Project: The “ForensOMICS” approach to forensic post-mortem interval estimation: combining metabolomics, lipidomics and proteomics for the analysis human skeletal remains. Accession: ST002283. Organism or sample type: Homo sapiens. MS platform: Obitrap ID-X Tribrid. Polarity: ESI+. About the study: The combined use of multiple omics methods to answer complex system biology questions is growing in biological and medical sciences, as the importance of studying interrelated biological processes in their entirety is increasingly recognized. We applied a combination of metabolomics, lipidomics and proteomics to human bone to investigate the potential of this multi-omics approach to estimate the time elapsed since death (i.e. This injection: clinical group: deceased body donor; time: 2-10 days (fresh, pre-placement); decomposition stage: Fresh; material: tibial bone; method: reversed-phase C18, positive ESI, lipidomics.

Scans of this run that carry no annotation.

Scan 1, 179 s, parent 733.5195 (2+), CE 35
	133.086=100
	173.455=47
	173.465=40
	175.097=9
	177.112=64
	199.125=10
	199.628=9
	221.138=29
	313.311=23
	353.218=19
	357.338=14
	725.508=14
	1197.368=9
	1228.866=9

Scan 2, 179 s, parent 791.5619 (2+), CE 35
	133.086=100
	173.455=55
	173.465=48
	177.112=58
	184.073=29
	221.139=16
	341.343=14
	385.370=13
	774.569=9
	895.026=10
	1004.624=10
	1301.943=9
	1344.958=9
	1389.983=13

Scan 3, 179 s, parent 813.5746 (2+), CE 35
	142.055=12
	173.456=100
	173.465=52
	177.112=44
	184.073=14
	199.126=15
	218.958=13
	221.138=34
	353.217=13
	813.574=44
	823.527=15
	918.411=14
	952.986=14
	1389.989=21

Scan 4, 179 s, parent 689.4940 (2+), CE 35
	133.086=100
	134.089=11
	147.348=10
	147.359=17
	173.454=11
	173.463=26
	177.112=46
	199.125=17
	221.138=20
	277.216=14
	309.190=9
	313.311=14
	627.462=25
	1141.824=8

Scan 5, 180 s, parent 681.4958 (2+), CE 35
	133.086=100
	134.089=27
	173.456=69
	173.465=34
	177.112=35
	221.139=22
	293.211=20
	337.275=14
	339.290=16
	629.479=22
	647.490=16
	674.486=13
	683.450=14
	1170.852=13

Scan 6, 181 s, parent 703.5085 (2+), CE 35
	133.086=100
	161.117=8
	173.459=64
	177.112=45
	199.125=7
	221.138=30
	353.217=8
	385.370=11
	423.325=6
	695.494=11
	873.548=6
	1271.497=6
	1366.992=6
	1378.048=6

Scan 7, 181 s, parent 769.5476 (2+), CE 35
	133.086=100
	173.462=48
	177.112=52
	221.139=24
	283.174=8
	309.190=8
	341.342=18
	385.369=14
	769.546=11
	872.542=8
	960.595=9
	1180.726=8
	1257.908=10
	1301.935=8

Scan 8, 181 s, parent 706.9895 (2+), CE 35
	133.086=23
	173.456=100
	173.466=31
	184.073=15
	193.803=12
	194.754=10
	210.002=10
	231.972=10
	243.120=10
	442.398=13
	646.507=18
	694.605=14
	766.954=12
	922.535=14

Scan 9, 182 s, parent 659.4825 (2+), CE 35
	117.091=16
	133.086=100
	173.459=61
	177.112=64
	199.125=19
	221.139=35
	243.152=10
	341.342=24
	353.219=13
	385.369=19
	767.464=12
	916.574=10
	1036.769=13
	1080.796=13

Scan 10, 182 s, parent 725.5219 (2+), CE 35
	131.071=9
	133.086=100
	173.456=57
	173.466=24
	177.112=40
	199.126=10
	221.138=14
	250.380=8
	320.167=8
	335.316=7
	952.357=7
	952.495=8
	1145.582=9
	1156.223=7

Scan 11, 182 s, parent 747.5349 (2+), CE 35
	133.086=100
	173.459=97
	177.112=39
	221.138=30
	309.191=11
	341.342=16
	730.541=12
	739.523=11
	912.029=11
	916.566=12
	961.602=11
	1063.884=11
	1257.929=13
	1432.252=12

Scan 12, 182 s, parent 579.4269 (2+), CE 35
	133.086=100
	173.454=31
	173.463=65
	177.112=54
	199.126=12
	221.139=31
	243.151=15
	283.176=10
	353.217=10
	357.338=10
	591.360=9
	679.412=9
	964.709=8
	1008.729=8

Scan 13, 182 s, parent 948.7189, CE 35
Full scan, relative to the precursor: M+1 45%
	115.916=22
	115.957=19
	118.039=26
	133.086=100
	154.077=34
	204.056=28
	207.188=31
	328.793=30
	362.685=38
	606.031=32
	807.315=35
	807.508=42
	932.698=91
	945.824=46

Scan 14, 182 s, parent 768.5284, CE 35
	87.044=77
	89.060=97
	133.086=88
	173.077=72
	283.757=89
	288.358=89
	367.454=73
	424.379=86
	430.240=100
	458.348=90
	463.492=78
	464.985=83
	670.959=74
	742.189=78

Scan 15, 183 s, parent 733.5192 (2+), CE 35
	133.086=39
	173.460=100
	177.112=26
	199.125=9
	221.139=9
	253.769=8
	279.810=8
	315.021=8
	357.337=8
	452.268=8
	462.388=10
	653.120=9
	862.287=10
	1412.574=9

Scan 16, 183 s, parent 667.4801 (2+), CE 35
	133.086=100
	173.458=62
	175.096=9
	177.112=53
	199.125=14
	221.138=30
	265.164=9
	313.310=13
	353.220=9
	397.245=11
	586.456=8
	587.468=9
	828.517=11
	916.568=12

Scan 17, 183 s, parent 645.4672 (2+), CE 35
	117.091=12
	133.086=100
	134.089=9
	173.460=63
	177.112=43
	221.139=24
	265.165=8
	299.258=9
	313.310=11
	353.217=13
	453.360=9
	483.367=9
	785.495=10
	1097.801=9

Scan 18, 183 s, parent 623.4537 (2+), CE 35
	117.091=18
	133.086=100
	147.341=25
	147.351=38
	147.362=41
	147.372=20
	173.457=90
	177.112=58
	199.126=18
	221.139=29
	313.311=19
	615.440=21
	971.698=18
	1009.756=19

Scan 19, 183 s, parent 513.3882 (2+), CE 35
	133.086=100
	134.089=16
	166.413=11
	173.457=95
	173.467=18
	177.112=48
	178.116=12
	221.139=24
	329.207=20
	336.802=11
	384.737=11
	479.338=17
	479.375=21
	584.270=11

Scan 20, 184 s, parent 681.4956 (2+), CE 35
	133.086=64
	144.374=8
	173.460=100
	177.112=29
	221.139=26
	310.330=8
	404.419=8
	408.759=8
	510.901=11
	553.568=9
	609.457=11
	673.481=10
	779.010=9
	1338.818=10

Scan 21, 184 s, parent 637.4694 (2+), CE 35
	117.091=12
	131.070=7
	133.086=100
	173.462=41
	177.112=50
	221.139=14
	221.640=5
	243.152=7
	248.436=5
	341.343=8
	385.368=9
	629.455=6
	784.492=6
	904.693=5

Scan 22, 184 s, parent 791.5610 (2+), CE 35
	133.086=100
	134.090=11
	173.454=27
	173.463=96
	177.112=45
	184.074=31
	199.125=16
	221.138=28
	309.192=18
	341.342=26
	448.903=12
	791.571=52
	950.122=11
	1256.901=12

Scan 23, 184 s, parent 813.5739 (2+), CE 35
	173.455=100
	173.464=100
	177.112=68
	184.073=22
	221.138=45
	265.165=20
	283.175=17
	303.166=14
	341.342=16
	353.219=13
	379.374=13
	385.369=15
	813.567=51
	1254.208=14

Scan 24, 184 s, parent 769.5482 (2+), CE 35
	133.086=100
	173.455=33
	173.464=28
	177.112=52
	199.125=9
	221.139=17
	283.176=10
	341.342=11
	385.370=13
	769.552=22
	1125.841=8
	1168.865=7
	1256.908=8
	1301.925=10

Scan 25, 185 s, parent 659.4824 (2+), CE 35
	133.086=100
	173.457=60
	173.466=18
	177.112=68
	199.125=30
	207.639=11
	221.139=29
	283.176=11
	309.192=9
	341.343=16
	385.371=9
	397.245=14
	650.971=9
	828.526=9

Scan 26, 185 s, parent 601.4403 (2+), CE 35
	117.091=12
	133.086=100
	134.089=14
	173.457=58
	173.465=14
	177.112=54
	178.115=10
	199.126=12
	199.627=9
	221.139=30
	243.152=10
	313.311=15
	593.430=10
	1009.738=10

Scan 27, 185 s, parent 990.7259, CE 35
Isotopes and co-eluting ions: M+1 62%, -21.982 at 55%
	109.101=48
	121.101=49
	133.086=100
	151.112=51
	177.113=58
	273.186=60
	275.201=73
	277.216=64
	293.211=88
	395.137=54
	427.735=46
	516.282=50
	645.470=63
	811.977=51

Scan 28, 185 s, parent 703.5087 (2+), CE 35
	131.070=9
	133.086=100
	173.454=36
	173.464=55
	177.112=40
	199.125=10
	221.138=22
	227.630=9
	310.470=7
	341.342=8
	379.885=8
	396.975=8
	1080.798=10
	1081.798=14

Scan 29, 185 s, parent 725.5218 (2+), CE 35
	133.086=100
	173.458=59
	173.467=12
	177.112=45
	199.125=11
	221.139=24
	243.151=11
	309.191=11
	341.343=15
	385.369=11
	397.245=11
	717.510=13
	725.521=19
	1169.853=16

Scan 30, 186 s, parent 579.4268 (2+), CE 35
	117.091=13
	133.086=100
	173.458=59
	177.112=50
	199.125=16
	221.139=22
	309.192=14
	313.311=21
	357.337=13
	635.383=13
	696.435=10
	740.467=10
	921.693=13
	1008.742=10

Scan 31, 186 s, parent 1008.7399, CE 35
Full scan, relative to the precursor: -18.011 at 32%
	109.101=70
	126.857=59
	133.086=100
	173.180=61
	227.235=68
	230.072=71
	277.216=97
	285.753=71
	293.211=92
	434.675=88
	447.240=68
	505.454=76
	512.662=87
	808.768=87

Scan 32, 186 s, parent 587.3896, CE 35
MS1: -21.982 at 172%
	74.992=2
	89.060=5
	91.097=2
	97.911=2
	133.086=4
	158.966=2
	249.110=5
	251.996=2
	323.373=2
	348.893=2
	395.708=2
	501.510=2
	533.187=2
	587.393=100

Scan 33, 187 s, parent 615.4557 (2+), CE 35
	133.086=100
	134.089=14
	160.675=10
	164.693=9
	173.453=21
	173.462=85
	177.112=45
	180.088=10
	199.125=11
	446.104=12
	527.357=11
	547.801=11
	702.343=11
	915.661=13

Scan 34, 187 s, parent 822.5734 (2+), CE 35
	147.341=17
	147.352=22
	147.361=39
	147.372=19
	170.118=23
	173.458=100
	177.112=47
	221.139=42
	277.215=17
	353.219=15
	397.245=19
	489.355=17
	1372.476=17
	1508.829=15

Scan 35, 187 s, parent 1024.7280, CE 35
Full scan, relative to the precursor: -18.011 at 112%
	107.086=41
	109.101=100
	131.162=40
	132.112=45
	140.939=45
	202.046=58
	208.101=53
	277.217=62
	358.168=73
	631.494=60
	754.385=72
	865.961=79

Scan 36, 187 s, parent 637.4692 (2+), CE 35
	133.086=100
	173.455=53
	173.465=36
	177.112=57
	199.126=22
	221.139=38
	341.342=27
	353.219=15
	385.368=17
	628.954=13
	629.457=14
	740.468=14
	992.750=15
	1080.808=14

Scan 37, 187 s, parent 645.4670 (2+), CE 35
	133.086=100
	134.090=15
	147.348=19
	147.358=46
	147.367=22
	147.377=19
	173.455=51
	173.465=47
	177.112=40
	178.116=16
	221.139=22
	313.311=19
	745.121=15
	805.435=15

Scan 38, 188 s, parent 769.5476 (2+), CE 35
	133.086=100
	173.455=68
	173.465=43
	177.112=62
	221.139=16
	341.342=14
	385.369=12
	397.245=13
	761.533=13
	769.552=16
	1048.643=11
	1100.357=10
	1125.829=15
	1256.900=12

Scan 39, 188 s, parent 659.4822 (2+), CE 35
	117.091=13
	133.086=66
	173.453=28
	173.463=100
	177.112=25
	187.981=11
	221.139=10
	338.183=12
	625.429=13
	873.549=11
	914.465=11
	1037.775=10
	1253.213=12
	1297.611=11

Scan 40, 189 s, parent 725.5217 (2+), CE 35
	133.086=100
	173.456=46
	173.465=25
	177.112=55
	221.139=29
	229.652=10
	265.165=10
	283.175=10
	341.342=20
	353.218=11
	385.370=10
	725.524=12
	872.543=10
	916.567=9

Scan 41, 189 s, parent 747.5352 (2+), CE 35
	133.086=100
	173.462=52
	177.112=44
	199.126=14
	221.139=29
	341.342=8
	385.369=13
	739.523=8
	841.769=7
	960.596=7
	1036.760=7
	1169.854=8
	1213.864=6
	1257.903=6

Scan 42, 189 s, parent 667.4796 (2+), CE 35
	133.086=100
	173.462=47
	177.112=38
	207.638=8
	221.139=32
	313.311=16
	341.778=8
	353.217=10
	357.337=10
	614.491=8
	615.502=9
	632.495=8
	658.963=10
	1097.803=8

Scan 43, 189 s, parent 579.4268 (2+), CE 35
	117.091=10
	133.086=100
	173.457=40
	173.466=15
	175.096=11
	177.112=39
	199.126=11
	221.139=22
	265.165=10
	313.311=11
	635.386=14
	679.412=9
	828.517=9
	920.692=12

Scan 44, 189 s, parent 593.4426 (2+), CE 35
	117.091=11
	133.086=100
	134.089=10
	147.360=9
	173.456=21
	173.465=11
	177.112=51
	221.139=30
	221.640=10
	341.342=13
	680.414=9
	697.443=8
	905.699=9
	949.720=12

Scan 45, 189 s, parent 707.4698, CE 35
	89.060=43
	97.961=39
	99.096=41
	103.124=40
	225.112=56
	326.896=44
	329.816=39
	413.732=43
	414.221=40
	451.234=47
	461.255=76
	519.371=100
	577.372=61
	591.392=50

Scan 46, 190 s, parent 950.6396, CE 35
	133.086=5
	159.858=5
	165.016=5
	203.107=12
	259.170=100
	275.238=6
	283.053=5
	429.180=6
	454.331=6
	549.513=6
	609.051=6
	620.451=6
	689.429=6
	932.721=7

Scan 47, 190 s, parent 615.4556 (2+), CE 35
	133.086=37
	173.459=100
	176.762=10
	177.112=25
	199.126=11
	294.074=9
	328.386=9
	341.343=14
	497.753=9
	553.084=9
	710.110=10
	1034.551=10
	1081.617=10
	1111.918=9

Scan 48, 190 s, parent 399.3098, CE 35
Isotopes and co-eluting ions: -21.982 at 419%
	66.951=3
	71.086=3
	73.942=3
	84.114=3
	96.920=3
	129.055=4
	150.007=3
	176.061=3
	237.024=3
	290.040=3
	399.309=100

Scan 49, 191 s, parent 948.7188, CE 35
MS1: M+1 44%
	98.851=12
	99.905=12
	133.086=100
	174.891=18
	177.113=40
	203.090=17
	205.250=24
	399.742=26
	443.914=21
	619.454=45
	681.445=22
	721.484=40
	932.693=29

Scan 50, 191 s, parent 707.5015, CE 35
	89.060=3
	133.087=2
	184.074=2
	224.005=2
	225.111=2
	247.754=2
	325.357=2
	366.424=2
	418.366=2
	507.492=2
	577.372=3
	659.734=2
	702.462=2
	707.500=100

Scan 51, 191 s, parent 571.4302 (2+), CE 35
	133.086=100
	134.089=9
	173.460=65
	177.112=62
	199.125=32
	221.138=27
	283.175=10
	353.218=12
	428.262=13
	554.436=12
	608.386=8
	679.410=11
	723.438=9
	784.492=9

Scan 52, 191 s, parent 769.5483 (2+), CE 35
	131.070=10
	133.086=100
	147.356=16
	173.462=30
	177.112=53
	199.126=18
	221.139=24
	283.175=9
	309.191=14
	341.342=16
	761.538=9
	769.546=15
	1212.871=11
	1301.937=11

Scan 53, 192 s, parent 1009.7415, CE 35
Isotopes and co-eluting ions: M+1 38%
	109.101=78
	121.101=69
	125.096=64
	222.913=67
	270.004=63
	275.201=70
	277.217=57
	293.211=84
	307.033=55
	336.951=68
	351.253=70
	562.474=61
	627.465=100
	755.194=79

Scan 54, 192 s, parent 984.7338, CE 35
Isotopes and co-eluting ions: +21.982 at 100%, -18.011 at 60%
	111.093=65
	128.845=66
	151.196=80
	168.028=64
	186.994=72
	230.955=81
	302.184=87
	334.674=89
	361.933=96
	408.302=77
	491.368=94
	677.567=84
	688.485=99
	815.344=100

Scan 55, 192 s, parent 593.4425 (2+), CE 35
	133.086=65
	173.458=100
	175.097=10
	177.112=24
	200.344=7
	200.589=8
	221.139=22
	222.918=7
	234.835=8
	246.508=7
	265.165=14
	468.644=9
	501.565=9
	790.203=9

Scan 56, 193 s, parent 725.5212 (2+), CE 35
	133.086=69
	138.215=7
	141.123=8
	170.118=16
	173.459=100
	177.112=33
	192.304=8
	202.769=8
	221.138=17
	279.662=8
	284.160=9
	338.465=9
	563.298=10
	1124.800=9

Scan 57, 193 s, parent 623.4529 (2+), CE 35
	131.070=15
	133.086=96
	147.340=15
	147.351=22
	147.360=37
	147.372=21
	147.379=14
	173.459=100
	177.112=41
	417.351=16
	511.423=14
	654.980=16
	798.713=16
	969.567=19

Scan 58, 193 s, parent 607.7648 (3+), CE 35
	170.250=7
	173.461=100
	177.112=22
	179.354=8
	195.314=9
	199.125=8
	311.876=8
	322.379=8
	333.243=9
	357.735=9
	361.161=10
	476.002=10
	1168.846=19

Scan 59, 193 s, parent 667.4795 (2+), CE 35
	131.070=9
	133.086=100
	147.342=9
	147.351=19
	147.361=26
	147.371=12
	169.150=9
	173.458=59
	177.112=62
	199.125=20
	221.138=43
	296.645=9
	359.912=9
	371.229=9

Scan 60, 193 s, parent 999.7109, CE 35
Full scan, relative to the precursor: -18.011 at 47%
	109.101=26
	113.986=18
	115.969=20
	162.197=25
	169.953=27
	272.952=30
	277.075=31
	463.031=31
	670.477=46
	702.463=37
	912.624=100

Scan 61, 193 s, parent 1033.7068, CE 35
	118.867=18
	204.048=18
	215.896=16
	323.070=17
	346.700=19
	611.470=18
	658.746=21
	990.963=24
	1033.710=100

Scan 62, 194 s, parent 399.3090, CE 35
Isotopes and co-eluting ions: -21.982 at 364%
	67.066=5
	71.086=5
	99.088=4
	101.060=7
	118.865=4
	121.850=5
	247.893=5
	269.046=5
	381.356=5
	384.943=5
	399.309=100

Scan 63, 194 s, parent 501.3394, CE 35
	81.070=9
	127.170=7
	201.112=9
	227.128=9
	333.006=8
	361.161=8
	435.259=9
	466.362=25
	483.367=15
	501.346=100

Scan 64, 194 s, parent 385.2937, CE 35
	103.086=13
	195.867=13
	216.942=13
	228.844=13
	252.965=12
	266.894=14
	283.151=12
	306.230=13
	324.327=39
	385.294=100

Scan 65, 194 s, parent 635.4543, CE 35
	87.044=11
	89.060=12
	96.895=11
	193.063=14
	209.169=11
	259.170=22
	428.729=12
	575.394=19
	620.505=13
	635.451=100

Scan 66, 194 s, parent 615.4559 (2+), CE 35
	117.091=11
	133.086=100
	173.456=84
	173.466=29
	175.097=11
	177.112=47
	199.126=9
	221.138=24
	374.577=9
	418.229=9
	485.672=9
	592.802=8
	740.463=20
	973.681=9

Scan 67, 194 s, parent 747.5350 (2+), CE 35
	133.086=100
	134.089=9
	147.357=21
	147.367=12
	173.454=13
	173.463=32
	177.112=47
	221.138=26
	229.652=11
	341.342=21
	730.541=16
	739.524=9
	1036.769=9
	1153.201=10

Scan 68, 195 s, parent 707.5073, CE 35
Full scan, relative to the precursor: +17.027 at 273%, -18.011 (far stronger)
	209.839=2
	302.289=2
	514.762=2
	571.360=3
	689.497=2
	707.498=100

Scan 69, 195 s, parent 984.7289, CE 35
	107.086=4
	109.101=5
	127.955=4
	164.901=4
	195.973=4
	206.229=6
	223.947=5
	330.280=6
	671.837=7
	672.485=7
	688.483=11
	888.360=6
	918.198=6
	984.718=100

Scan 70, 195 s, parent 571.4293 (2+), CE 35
	133.086=100
	173.458=77
	177.112=58
	199.125=17
	221.139=41
	341.343=15
	371.229=14
	428.264=14
	679.414=15
	696.439=17
	723.433=13
	740.465=13
	860.666=13
	948.721=14

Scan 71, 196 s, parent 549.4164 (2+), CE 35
	133.086=100
	173.460=72
	177.112=55
	199.126=24
	221.139=36
	243.152=12
	341.342=14
	353.218=15
	406.249=28
	591.360=22
	608.385=15
	635.388=18
	652.413=13
	679.413=15

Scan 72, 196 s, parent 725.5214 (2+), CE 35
	133.086=93
	173.456=100
	173.465=51
	177.112=22
	221.139=31
	228.161=12
	341.342=13
	398.252=16
	493.390=16
	725.518=15
	827.038=11
	912.476=12
	1050.123=14
	1441.481=12

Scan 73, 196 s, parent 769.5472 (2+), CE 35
	133.086=70
	173.460=100
	177.112=40
	221.139=15
	229.319=12
	309.190=12
	341.342=12
	385.369=12
	608.600=11
	728.520=10
	769.558=10
	810.649=10
	947.748=11
	960.585=13

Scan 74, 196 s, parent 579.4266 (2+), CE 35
	133.086=100
	134.089=20
	171.867=9
	173.459=99
	177.112=58
	221.138=15
	232.715=10
	239.104=9
	302.409=10
	353.219=11
	394.516=11
	571.411=12
	591.362=11
	921.688=12

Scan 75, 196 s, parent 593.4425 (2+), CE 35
	133.086=47
	147.343=18
	147.352=45
	147.362=28
	147.373=23
	147.383=19
	173.458=100
	177.113=19
	491.370=15
	559.425=16
	725.602=16
	837.650=17
	978.751=19
	1026.369=14

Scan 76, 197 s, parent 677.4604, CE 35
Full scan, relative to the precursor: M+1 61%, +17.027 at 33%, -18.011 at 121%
	95.085=5
	97.101=4
	211.094=3
	227.128=3
	228.130=4
	313.273=4
	404.236=3
	414.900=2
	421.220=4
	423.449=2
	489.355=3
	590.487=3
	673.709=3
	677.458=100

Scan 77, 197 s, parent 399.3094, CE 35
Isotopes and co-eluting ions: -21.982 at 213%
	101.060=3
	107.937=3
	152.133=3
	203.151=3
	219.998=3
	223.925=3
	242.963=3
	249.088=3
	254.729=3
	265.272=6
	283.147=3
	296.295=5
	399.309=100

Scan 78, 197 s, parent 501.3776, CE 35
	85.056=46
	106.902=45
	132.063=44
	140.136=44
	168.128=47
	233.078=57
	293.748=48
	319.135=53
	340.294=59
	353.353=54
	449.739=57
	466.360=100

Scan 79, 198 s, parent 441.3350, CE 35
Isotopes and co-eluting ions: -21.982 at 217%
	86.096=6
	89.060=12
	96.083=6
	125.044=7
	260.015=8
	348.731=7
	441.335=100

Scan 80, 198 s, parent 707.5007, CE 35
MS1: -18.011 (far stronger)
	89.060=2
	131.102=2
	203.774=2
	433.294=2
	449.441=2
	489.359=2
	529.810=2
	533.382=2
	536.120=2
	536.374=2
	589.411=2
	619.421=6
	647.449=2
	707.500=100

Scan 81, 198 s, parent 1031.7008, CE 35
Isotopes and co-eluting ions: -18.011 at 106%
	106.136=5
	114.946=5
	122.024=5
	165.992=7
	245.077=9
	427.151=8
	552.177=7
	568.729=7
	714.884=8
	943.615=17
	1031.702=100

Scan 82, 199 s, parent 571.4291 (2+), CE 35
	133.086=66
	173.452=19
	173.462=100
	177.112=19
	188.930=8
	199.126=9
	221.139=15
	305.329=8
	370.814=9
	371.231=9
	407.317=10
	449.970=10
	645.164=9
	983.633=11

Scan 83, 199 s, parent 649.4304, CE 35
	78.952=57
	81.070=66
	86.016=61
	89.060=100
	133.086=90
	141.923=57
	351.085=66
	393.191=94
	424.881=59
	564.258=69

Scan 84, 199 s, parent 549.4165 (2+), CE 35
	133.086=100
	173.453=17
	173.462=79
	177.112=41
	199.125=12
	221.139=19
	265.165=11
	406.211=11
	406.252=12
	494.895=12
	518.083=11
	619.560=11
	630.588=12
	637.335=10

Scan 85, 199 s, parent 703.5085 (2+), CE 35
	133.086=74
	173.454=72
	173.464=100
	177.112=42
	210.616=14
	257.215=14
	283.547=14
	341.343=16
	394.170=17
	407.418=14
	451.248=14
	555.452=14
	639.049=14
	870.672=17

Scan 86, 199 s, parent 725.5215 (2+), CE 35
	133.086=83
	151.783=12
	173.456=100
	173.465=58
	177.112=14
	221.139=15
	296.400=12
	341.986=11
	386.744=13
	429.416=13
	514.450=17
	600.758=17
	702.683=15
	787.992=13

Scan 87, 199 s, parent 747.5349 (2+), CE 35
	133.086=100
	147.335=14
	147.343=14
	147.354=33
	147.364=30
	147.373=16
	173.455=43
	173.465=36
	177.112=41
	184.074=17
	468.208=13
	747.534=13
	820.243=13
	1206.183=13

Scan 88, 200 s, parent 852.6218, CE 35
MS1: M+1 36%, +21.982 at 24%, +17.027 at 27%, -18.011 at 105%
	95.085=66
	109.101=50
	119.086=50
	121.101=66
	135.117=53
	213.113=60
	225.043=52
	275.201=79
	293.211=88
	355.070=94
	359.030=66
	493.391=55
	535.326=51
	587.466=100

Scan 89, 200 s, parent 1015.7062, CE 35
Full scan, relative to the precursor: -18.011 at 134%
	109.101=2
	113.893=2
	118.861=3
	187.906=4
	277.146=3
	394.826=3
	568.517=4
	663.879=4
	690.901=4
	768.013=4
	885.562=4
	927.616=9
	1015.701=100

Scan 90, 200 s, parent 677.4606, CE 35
	81.070=4
	95.085=7
	120.926=4
	168.964=4
	227.127=6
	228.131=4
	284.874=4
	313.275=4
	314.278=5
	413.865=4
	552.909=4
	575.257=4
	590.488=5
	677.461=100

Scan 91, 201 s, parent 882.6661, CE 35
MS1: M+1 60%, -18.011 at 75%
	91.054=61
	95.085=89
	109.101=100
	125.096=66
	133.086=82
	149.096=54
	227.127=52
	242.902=54
	275.200=61
	277.216=52
	293.211=51
	491.376=63
	493.389=56
	507.369=75
